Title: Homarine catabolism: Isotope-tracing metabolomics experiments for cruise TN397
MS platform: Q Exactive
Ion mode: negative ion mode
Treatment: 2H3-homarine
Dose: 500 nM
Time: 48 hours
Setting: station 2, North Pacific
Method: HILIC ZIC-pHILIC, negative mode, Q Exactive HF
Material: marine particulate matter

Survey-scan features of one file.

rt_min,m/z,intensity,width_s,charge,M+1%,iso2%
1.09,116.034,5.0e4,7,-,-,-
1.10,213.073,1.2e5,11,-,-,-
1.10,157.011,7.0e4,11,-,-,-
1.12,118.941,4.8e5,18,-,-,-
1.13,176.093,7.6e4,6,-,-,-
1.13,126.030,6.5e4,6,-,-,-
1.13,222.970,5.3e4,6,-,-,-
1.13,96.044,5.1e4,29,-,-,-
1.17,507.102,4.9e4,7,-,-,-
1.21,265.148,2.1e5,9,-,-,-
1.21,61.027,1.1e5,48,-,-,-
1.21,201.069,9.5e4,5,-,-,-
1.21,248.767,5.7e4,11,-,-,-
1.21,443.089,5.2e4,5,-,-,-
1.21,465.040,4.8e4,11,-,-,-
1.23,426.968,1.8e5,8,-,-,-
1.23,401.028,1.4e5,7,-,-,-
1.23,61.005,7.0e4,17,-,-,-
1.23,109.941,6.7e4,48,-,-,-
1.23,429.073,6.6e4,9,-,-,-
1.23,208.077,6.5e4,5,-,-,-
1.24,351.045,2.6e5,7,-,-,-
1.24,208.059,9.7e4,5,-,-,-
1.24,229.196,8.4e4,9,-,-,-
1.26,275.202,4.5e5,10,1,24,-
1.26,365.270,1.1e5,11,-,-,-
1.26,379.077,8.7e4,5,-,-,-
1.26,207.051,8.6e4,8,-,-,-
1.26,144.975,6.2e4,8,-,-,-
1.27,301.048,2.2e5,7,-,-,-
1.27,343.228,1.9e5,11,-,-,-
1.27,315.064,1.5e5,7,-,-,-
1.27,253.217,1.4e5,9,-,-,-
1.27,248.080,1.2e5,14,-,-,-
1.27,337.015,1.1e5,5,-,-,-
1.27,214.081,9.4e4,9,-,-,-
1.27,344.231,8.6e4,7,-,-,-
1.27,155.035,8.3e4,6,-,-,-
1.27,365.061,8.0e4,8,-,-,-
1.27,357.207,7.6e4,8,-,-,-
